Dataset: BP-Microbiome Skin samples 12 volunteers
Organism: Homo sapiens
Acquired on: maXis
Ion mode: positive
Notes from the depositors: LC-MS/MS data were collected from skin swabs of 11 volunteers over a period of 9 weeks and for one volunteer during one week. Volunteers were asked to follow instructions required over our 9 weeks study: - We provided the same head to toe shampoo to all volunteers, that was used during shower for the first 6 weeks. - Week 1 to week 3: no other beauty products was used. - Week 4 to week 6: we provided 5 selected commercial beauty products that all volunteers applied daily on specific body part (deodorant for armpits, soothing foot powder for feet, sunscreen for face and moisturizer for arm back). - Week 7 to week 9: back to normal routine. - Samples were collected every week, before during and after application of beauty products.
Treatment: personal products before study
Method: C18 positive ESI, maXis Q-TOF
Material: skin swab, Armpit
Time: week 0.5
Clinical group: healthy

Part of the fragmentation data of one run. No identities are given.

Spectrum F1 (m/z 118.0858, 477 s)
103.9743 24
114.8781 28
118.0865 100

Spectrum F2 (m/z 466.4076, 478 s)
127.1647 12
133.0871 30
151.0952 13
177.1113 24
221.1457 12
239.1455 27
266.9284 12
449.3812 100
450.3858 15
466.4101 16

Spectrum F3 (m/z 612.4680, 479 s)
114.1337 39
133.0923 31
158.9609 39
161.0808 33
198.2477 41
267.0002 34
319.9790 31
408.8329 31
416.6843 33
612.4652 100

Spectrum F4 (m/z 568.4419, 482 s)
89.0605 39
185.1860 21
232.0520 21
265.2572 20
397.2039 19
485.3841 18
523.4105 28
537.4492 17
539.5297 21
568.4423 100

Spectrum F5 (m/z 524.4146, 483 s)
133.0855 53
139.0728 27
151.1030 32
163.0929 25
190.1231 34
268.8127 29
311.1776 27
329.3131 29
479.3918 42
524.4146 100

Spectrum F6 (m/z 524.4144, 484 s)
133.0831 42
136.0881 45
177.1141 47
247.2528 54
327.2096 54
381.3320 44
382.3388 51
442.1689 43
458.1581 43
524.4189 100

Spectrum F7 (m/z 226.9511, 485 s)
90.9773 100
95.0895 51
114.9570 12
116.9521 41
124.0790 52
158.9634 25
184.9889 36
202.9694 34
204.9881 35

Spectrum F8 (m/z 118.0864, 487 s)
115.9740 34
118.0875 100

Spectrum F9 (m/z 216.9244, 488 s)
80.9489 100
90.9807 27
114.0913 40
169.9524 41
200.0546 40

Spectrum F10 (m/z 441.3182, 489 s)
80.9488 22
162.9052 23
166.0974 18
185.8847 22
201.1723 24
269.8110 18
322.8232 25
399.2709 23
402.8181 22
441.3135 100

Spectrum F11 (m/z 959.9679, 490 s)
226.9533 31
227.1989 37
574.6976 33
574.8787 31
590.5754 29
590.7203 30
629.3922 29
669.3879 34
893.3452 30
959.9784 100

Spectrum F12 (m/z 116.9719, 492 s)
116.1130 100
116.1387 33
117.1457 38

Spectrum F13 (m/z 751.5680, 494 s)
101.0979 100
115.1121 74
139.1173 74
173.1603 97
214.7882 71
233.0221 84
377.9887 75
407.3029 71
463.2530 75
684.0335 81

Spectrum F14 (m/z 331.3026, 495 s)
95.0169 57
135.0834 64
145.1246 47
149.0612 97
162.9075 65
165.1097 48
220.8790 55
284.8056 56
284.8324 44
331.3015 100

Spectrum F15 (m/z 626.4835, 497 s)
115.0828 20
117.0897 18
127.1513 21
177.1114 21
281.1038 24
356.7747 19
368.7847 21
410.2647 25
582.5109 27
626.4833 100

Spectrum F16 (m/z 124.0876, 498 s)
87.9496 19
124.0862 100

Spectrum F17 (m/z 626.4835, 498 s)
117.0941 38
133.0923 42
187.1307 40
216.9174 42
279.1941 46
283.2211 48
283.2880 46
431.3135 39
467.3910 39
626.4819 100

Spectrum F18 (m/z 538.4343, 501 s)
80.9506 38
133.0854 38
177.1167 33
188.1001 32
283.1642 30
356.8350 31
492.3461 33
493.4051 43
523.4254 43
538.4291 100

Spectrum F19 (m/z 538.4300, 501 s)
120.0879 30
155.0996 36
177.1140 32
244.8702 31
287.0106 33
311.1678 38
445.7877 31
494.4141 28
495.4692 29
538.4279 100

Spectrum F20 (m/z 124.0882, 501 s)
83.0603 14
124.0851 100

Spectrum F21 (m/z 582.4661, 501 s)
90.0632 100
113.1397 100
216.9201 93
270.8860 95
317.3349 90
327.1978 85
378.7385 87
457.3156 100
555.4694 97
564.4118 84

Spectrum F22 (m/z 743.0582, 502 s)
117.0918 37
173.1527 100
175.1327 34
230.9236 36
285.2385 35
301.1366 30
321.7270 27
324.8546 27
487.3212 26
605.4604 36

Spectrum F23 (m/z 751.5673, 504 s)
117.0910 100
140.0661 58
233.1737 77
269.7226 63
272.6952 59
298.7405 65
330.7430 59
600.8519 61
682.0328 63
686.6456 70

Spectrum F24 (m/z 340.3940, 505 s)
80.9487 24
91.9330 28
125.0351 39
140.9592 40
239.0138 48
267.9494 35
272.8593 38
274.8661 30
307.3016 28
340.3926 100

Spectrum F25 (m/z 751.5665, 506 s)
115.0742 46
173.1546 100
239.2319 49
249.1661 61
267.1883 52
272.2028 71
412.7405 53
499.3662 49
611.4672 55
746.3250 72

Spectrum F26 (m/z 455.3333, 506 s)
181.0430 12
187.0326 14
273.8978 10
307.6639 11
418.7273 15
430.7764 14
452.3508 14
453.3619 13
453.4945 19
455.3316 100

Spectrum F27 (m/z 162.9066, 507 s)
119.9922 84
135.9769 89
150.9757 100

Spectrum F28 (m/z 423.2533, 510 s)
145.0145 55
152.9950 66
155.0427 53
171.0094 59
189.0145 67
193.0542 57
252.1847 51
284.8292 58
377.2241 100
400.2322 73

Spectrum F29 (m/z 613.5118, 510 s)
95.0856 64
142.0944 46
168.0449 51
169.0411 46
190.0161 59
284.8023 44
298.1842 46
312.1999 49
329.2358 100
523.1251 47

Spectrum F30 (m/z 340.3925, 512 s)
80.9468 21
85.0506 27
95.0837 25
183.1733 20
195.1112 17
196.0732 18
270.0754 17
298.3086 17
302.1520 15
340.3947 100
